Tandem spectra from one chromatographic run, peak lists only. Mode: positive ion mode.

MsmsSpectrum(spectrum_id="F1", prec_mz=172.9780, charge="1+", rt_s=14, ions=[(105.0033, 999), (162.9938, 563), (86.9928, 408), (170.9756, 351), (123.0138, 317), (152.9650, 312), (68.9825, 232), (134.9987, 116), (153.0096, 81), (172.9782, 65), (134.9544, 60), (162.9492, 43), (144.9826, 42), (100.0244, 31)])

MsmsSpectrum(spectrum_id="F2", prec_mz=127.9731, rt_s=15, ions=[(100.0243, 999), (86.9928, 705), (105.0033, 591), (82.0139, 574), (68.9825, 560), (110.0087, 275), (118.0349, 239), (123.0137, 51)])

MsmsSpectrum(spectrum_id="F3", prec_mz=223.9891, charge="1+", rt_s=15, ions=[(218.9837, 999), (190.9887, 337), (200.9231, 287), (128.0193, 217), (218.9348, 193), (200.9729, 170), (162.9938, 73), (134.9988, 69), (172.9780, 45), (130.0167, 40), (110.0087, 36), (146.0298, 35), (153.0094, 32)])

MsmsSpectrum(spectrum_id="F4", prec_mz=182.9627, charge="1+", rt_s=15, ions=[(162.9938, 999), (134.9988, 939), (153.0094, 538), (172.9780, 191), (116.9882, 113), (144.9832, 103), (105.0033, 88), (86.9927, 34)])

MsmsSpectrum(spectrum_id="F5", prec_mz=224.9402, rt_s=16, ions=[(219.9847, 999), (191.9896, 404), (201.9240, 391), (219.9352, 329), (224.9404, 198), (129.0202, 194), (201.9741, 162), (128.0192, 144), (218.9834, 103), (163.9948, 82), (135.9996, 67), (190.9886, 51), (173.9789, 44), (200.9229, 44), (147.0313, 36), (218.9340, 35), (154.0103, 32), (105.0033, 31), (146.0297, 31), (130.0167, 31)])

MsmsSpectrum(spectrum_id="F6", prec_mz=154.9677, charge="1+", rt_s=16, ions=[(145.0464, 999), (134.9988, 702), (153.0094, 398), (100.0243, 206), (144.9835, 175), (131.0188, 152), (150.0166, 89), (96.9217, 85), (132.0063, 73), (119.0190, 60), (58.9537, 59), (116.9882, 51), (118.0349, 47), (139.9548, 43), (113.0088, 42), (82.0139, 38), (127.0359, 37), (136.0012, 34), (107.0007, 34), (86.9925, 30)])

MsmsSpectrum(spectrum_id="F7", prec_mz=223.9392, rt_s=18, ions=[(218.9837, 999), (190.9886, 406), (200.9728, 173), (200.9231, 154), (128.0192, 123), (218.9353, 122), (162.9937, 83), (134.9988, 78), (223.9392, 63), (172.9781, 59), (153.0093, 32)])

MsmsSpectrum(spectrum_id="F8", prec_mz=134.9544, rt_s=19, ions=[(120.9885, 999), (61.9517, 712), (60.9510, 261), (58.9538, 170), (107.0009, 157), (119.9876, 139), (111.9880, 136), (129.9989, 101), (107.0489, 80), (93.9013, 70), (84.9599, 64), (105.0036, 57), (102.9785, 51), (70.9252, 49), (71.0003, 42)])

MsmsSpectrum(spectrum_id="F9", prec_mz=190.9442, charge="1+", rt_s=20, ions=[(180.9599, 999), (105.0033, 379), (86.9928, 157), (84.9599, 141), (68.9825, 86), (123.0138, 86), (190.9439, 82), (152.9651, 78), (170.9755, 75), (162.9488, 39), (102.9703, 33)])

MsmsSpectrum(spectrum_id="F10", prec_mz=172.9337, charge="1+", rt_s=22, ions=[(105.0033, 999), (123.0138, 390), (170.9755, 263), (152.9649, 244), (86.9928, 220), (68.9824, 137), (162.9939, 55), (162.9488, 36)])

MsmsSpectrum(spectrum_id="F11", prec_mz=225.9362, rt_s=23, ions=[(220.9813, 999), (192.9862, 434), (220.9316, 382), (202.9204, 361), (128.0192, 261), (225.9365, 206), (202.9704, 171), (130.0166, 156), (164.9910, 79), (136.9964, 69), (211.9531, 44), (146.0300, 43), (148.0276, 34), (174.9760, 31), (107.0007, 30), (129.0200, 30)])

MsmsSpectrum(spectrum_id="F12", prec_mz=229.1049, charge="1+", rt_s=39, ions=[(229.1046, 999), (70.0654, 297), (86.0964, 205), (116.0706, 155), (180.1837, 39)])

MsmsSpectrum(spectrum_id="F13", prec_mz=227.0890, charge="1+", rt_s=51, ions=[(227.0892, 999), (209.0783, 333), (96.0807, 217), (86.0965, 209), (209.1647, 206), (114.0914, 123)])

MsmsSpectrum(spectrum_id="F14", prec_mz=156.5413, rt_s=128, ions=[(115.9642, 999), (72.0810, 554), (129.0700, 550), (122.8427, 496), (58.0656, 485), (135.8904, 462), (53.9397, 447), (139.0751, 431), (56.9651, 426), (143.0309, 407), (148.8954, 400)])

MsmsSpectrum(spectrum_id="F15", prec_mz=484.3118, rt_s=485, ions=[(484.3113, 999), (348.1860, 419), (347.1823, 239), (141.0984, 41), (245.0975, 39)])

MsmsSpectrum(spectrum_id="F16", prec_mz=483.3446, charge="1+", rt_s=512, ions=[(347.1830, 999), (195.0995, 380), (329.1709, 149), (166.1621, 125)])

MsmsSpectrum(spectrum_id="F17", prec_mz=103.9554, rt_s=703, ions=[(62.9294, 999)])

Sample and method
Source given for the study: environmental samples
Instrument: Q Exactive
Preparation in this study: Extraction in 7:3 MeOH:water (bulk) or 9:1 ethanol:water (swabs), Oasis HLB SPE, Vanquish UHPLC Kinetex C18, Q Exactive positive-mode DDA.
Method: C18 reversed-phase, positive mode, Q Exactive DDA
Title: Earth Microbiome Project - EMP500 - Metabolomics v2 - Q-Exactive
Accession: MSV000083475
